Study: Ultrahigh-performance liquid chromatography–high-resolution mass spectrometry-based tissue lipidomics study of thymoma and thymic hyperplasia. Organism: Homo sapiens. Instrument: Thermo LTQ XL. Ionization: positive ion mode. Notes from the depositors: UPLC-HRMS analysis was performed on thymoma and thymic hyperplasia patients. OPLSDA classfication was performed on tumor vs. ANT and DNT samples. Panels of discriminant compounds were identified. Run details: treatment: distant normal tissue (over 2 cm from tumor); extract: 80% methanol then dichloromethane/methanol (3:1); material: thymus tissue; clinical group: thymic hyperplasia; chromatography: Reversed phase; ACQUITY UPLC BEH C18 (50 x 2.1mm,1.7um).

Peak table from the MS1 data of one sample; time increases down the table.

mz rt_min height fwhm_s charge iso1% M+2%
808.491 6.97 9.9e3 11 - - -
708.509 6.97 9.7e3 11 1 43 -
754.534 6.97 8.9e3 12 - - -
100.111 6.97 8.6e3 12 - - -
754.573 6.97 6.7e3 9 1 58 -
145.169 6.98 2.4e4 11 - - -
167.012 6.98 7.2e3 11 - - -
429.403 7.00 2.2e4 7 - - -
116.143 7.00 1.7e4 13 - - -
196.878 7.00 1.4e4 4 - - -
904.586 7.00 1.0e4 11 1 72 -
114.091 7.00 6.3e3 13 - - -
138.054 7.00 6.3e3 17 - - -
113.107 7.01 4.8e4 9 - - -
538.517 7.01 4.3e4 8 1 33 -
436.340 7.01 1.4e4 8 1 30 -
733.589 7.01 8.0e3 8 - - -
816.549 7.01 7.9e3 9 - - -
104.106 7.01 7.8e3 14 - - -
780.586 7.01 6.1e3 6 - - -
782.527 7.03 1.4e4 5 - - -
758.449 7.06 2.0e4 4 - - -
779.550 7.08 6.2e3 6 - - -
758.465 7.09 5.6e4 17 1 61 25
758.409 7.09 2.1e4 5 - - -
759.426 7.09 1.9e4 15 - - -
758.200 7.09 1.4e4 13 - - -
794.551 7.09 7.5e3 13 - - -
758.672 7.11 6.0e4 14 1 46 -
196.880 7.11 3.5e4 15 - - -
758.374 7.11 2.9e4 15 3 134 -
758.941 7.11 2.1e4 5 1 39 44
758.194 7.11 1.7e4 12 1 55 -
758.250 7.11 1.5e4 13 - - -
1148.840 7.11 1.4e4 9 - - -
758.975 7.11 1.2e4 9 - - -
196.961 7.11 6.7e3 6 - - -
760.019 7.11 6.5e3 8 - - -
813.542 7.11 6.4e3 13 - - -
761.210 7.11 6.0e3 6 3 121 -
759.627 7.12 6.3e4 13 1 32 -
759.482 7.12 3.2e4 14 1 37 -
758.270 7.12 2.7e4 12 2 122 -
758.851 7.12 2.4e4 14 2 63 -
794.049 7.12 2.4e4 11 1 69 -
758.352 7.12 2.3e4 13 2 79 -
758.297 7.12 2.0e4 10 2 115 -
1172.325 7.12 1.9e4 14 2 126 -
758.278 7.12 1.8e4 14 - - -
757.572 7.12 1.8e4 10 2 55 -
758.166 7.12 1.6e4 16 - - -
796.521 7.12 1.5e4 12 1 65 -
1158.329 7.12 1.4e4 12 2 87 -
758.112 7.12 1.3e4 9 - - -
618.136 7.12 1.1e4 9 - - -
759.888 7.12 1.0e4 7 - - -
760.446 7.12 1.0e4 6 3 80 -
846.539 7.12 1.0e4 18 1 74 -
965.836 7.12 1.0e4 8 - - -
759.849 7.12 8.7e3 15 3 107 -
759.925 7.12 7.9e3 4 2 127 -
768.549 7.12 7.9e3 12 - - -
1008.514 7.12 7.0e3 10 - - -
196.800 7.12 6.3e3 6 - - -
761.075 7.12 6.1e3 5 - - -
780.547 7.14 7.7e4 17 1 45 -
283.741 7.14 3.0e4 19 - - -
769.555 7.14 2.5e4 11 2 78 -
198.762 7.14 2.2e4 17 - - -
758.337 7.14 1.9e4 10 2 96 -
759.734 7.14 1.9e4 13 - - -
758.320 7.14 1.9e4 15 2 119 -
758.304 7.14 1.8e4 14 - - -
429.262 7.14 1.5e4 24 - - -
758.904 7.14 1.4e4 16 1 67 70
759.372 7.14 1.4e4 14 2 114 -
758.895 7.14 1.4e4 14 1 71 69
759.782 7.14 1.4e4 14 1 60 -
752.892 7.14 1.3e4 12 - - -
759.041 7.14 1.3e4 14 3 122 -
758.912 7.14 1.2e4 13 3 94 -
758.219 7.14 1.2e4 12 - - -
764.313 7.14 1.1e4 12 - - -
752.540 7.14 1.0e4 14 - - -
759.839 7.14 9.7e3 15 3 97 -
190.783 7.14 7.2e3 16 - - -
756.574 7.14 7.1e3 11 - - -
1142.275 7.14 6.9e3 15 - - -
315.378 7.14 6.9e3 11 - - -
189.644 7.15 5.7e4 17 2 15 -
759.643 7.15 5.2e4 15 - - -
760.600 7.15 3.6e4 16 - - -
758.876 7.15 3.0e4 8 2 52 -
758.361 7.15 2.9e4 6 3 150 -
189.895 7.15 2.4e4 17 - - -
758.259 7.15 2.2e4 7 2 148 -
758.186 7.15 1.9e4 8 1 49 49
758.947 7.15 1.9e4 11 2 90 -
168.684 7.15 1.9e4 8 - - -
759.759 7.15 1.7e4 8 1 54 -
758.990 7.15 1.6e4 14 1 70 -
758.233 7.15 1.6e4 15 - - -
758.242 7.15 1.5e4 13 1 76 -
758.227 7.15 1.3e4 6 - - -
758.127 7.15 1.3e4 12 1 68 106
759.271 7.15 1.3e4 10 2 103 -
760.356 7.15 1.2e4 10 3 103 -
764.673 7.15 1.1e4 16 - - -
760.923 7.15 8.9e3 10 - - -
763.578 7.15 8.8e3 4 - - -
761.091 7.15 8.0e3 4 - - -
760.973 7.15 7.3e3 10 3 188 -
759.617 7.17 6.8e4 12 1 30 15
874.533 7.17 4.0e4 17 1 41 -
189.770 7.17 3.5e4 13 - - -
761.594 7.17 3.2e4 5 - - -
759.445 7.17 3.1e4 6 - - -
759.689 7.17 3.0e4 12 1 34 -
758.344 7.17 2.3e4 14 3 222 -
758.288 7.17 2.2e4 14 2 132 -
758.835 7.17 2.0e4 11 2 84 -
758.151 7.17 1.8e4 8 - - -
758.959 7.17 1.7e4 12 3 69 -
759.006 7.17 1.7e4 16 1 54 -
759.172 7.17 1.3e4 16 1 74 -
759.057 7.17 1.1e4 13 3 222 -
758.061 7.17 1.1e4 7 - - -
758.078 7.17 1.1e4 10 - - -
198.768 7.17 9.3e3 22 - - -
761.106 7.17 7.6e3 9 2 131 -
758.650 7.18 8.0e4 14 1 49 16
758.660 7.18 7.8e4 12 1 46 17
196.877 7.18 3.2e4 4 - - -
838.545 7.18 2.2e4 18 - - -
758.208 7.18 1.6e4 15 1 72 -
758.886 7.18 1.6e4 16 3 73 -
759.307 7.18 1.2e4 16 - - -
760.866 7.18 1.2e4 10 - - -
758.172 7.18 1.1e4 4 - - -
1185.836 7.18 1.0e4 11 - - -
760.066 7.18 7.5e3 7 3 105 -
759.504 7.20 5.8e4 8 - - -
762.576 7.20 5.7e4 17 1 17 -
758.391 7.20 4.9e4 11 1 51 16
758.428 7.20 3.7e4 13 3 127 -
758.708 7.20 3.7e4 13 1 56 28
758.740 7.20 3.5e4 13 1 60 33
758.455 7.20 3.1e4 12 3 92 -
758.312 7.20 2.1e4 14 2 110 -
198.764 7.20 1.6e4 14 - - -
759.867 7.20 1.5e4 13 - - -
820.580 7.20 1.4e4 16 1 63 -
759.184 7.20 1.3e4 12 1 65 81
759.822 7.20 1.3e4 13 - - -
759.932 7.20 1.1e4 8 - - -
758.032 7.20 1.1e4 13 - - -
760.302 7.20 1.1e4 14 2 75 -
761.029 7.20 1.0e4 12 - - -
812.539 7.20 9.8e3 28 - - -
759.986 7.20 9.7e3 10 - - -
758.004 7.20 9.0e3 8 - - -
759.917 7.20 8.0e3 16 - - -
778.040 7.20 6.6e3 10 - - -
524.446 7.20 6.3e3 17 - - -
184.169 7.20 6.1e3 4 - - -
755.198 7.20 5.9e3 7 - - -
198.771 7.20 5.9e3 15 - - -
758.382 7.21 3.6e4 13 3 91 -
761.001 7.21 2.0e4 9 1 44 -
759.107 7.21 1.5e4 12 3 128 -
759.345 7.21 1.4e4 15 - - -
758.927 7.21 1.4e4 10 2 141 -
861.614 7.21 1.2e4 7 - - -
758.154 7.21 1.0e4 8 - - -
1149.340 7.21 9.0e3 9 - - -
758.092 7.21 8.5e3 6 - - -
757.995 7.21 6.3e3 7 - - -
758.329 7.23 2.7e4 14 1 62 -
758.802 7.23 2.4e4 14 1 57 34
759.033 7.23 1.4e4 10 - - -
795.036 7.23 1.4e4 20 - - -
429.255 7.23 1.3e4 12 - - -
759.229 7.23 1.2e4 18 - - -
759.083 7.23 1.0e4 14 - - -
564.532 7.23 7.6e3 13 - - -
719.595 7.23 7.2e3 7 - - -
717.588 7.24 5.0e4 14 - - -
198.759 7.24 2.1e4 4 - - -
759.127 7.24 1.2e4 13 - - -
965.824 7.24 1.2e4 11 - - -
760.851 7.24 1.1e4 14 - - -
315.373 7.24 9.9e3 8 - - -
758.960 7.24 9.1e3 7 - - -
241.460 7.24 7.8e3 23 - - -
837.543 7.26 8.1e4 21 - - -
784.508 7.26 3.1e4 7 - - -
758.447 7.26 3.1e4 5 - - -
759.470 7.26 2.4e4 4 - - -
273.493 7.26 2.2e4 9 - - -
196.148 7.26 1.9e4 14 - - -
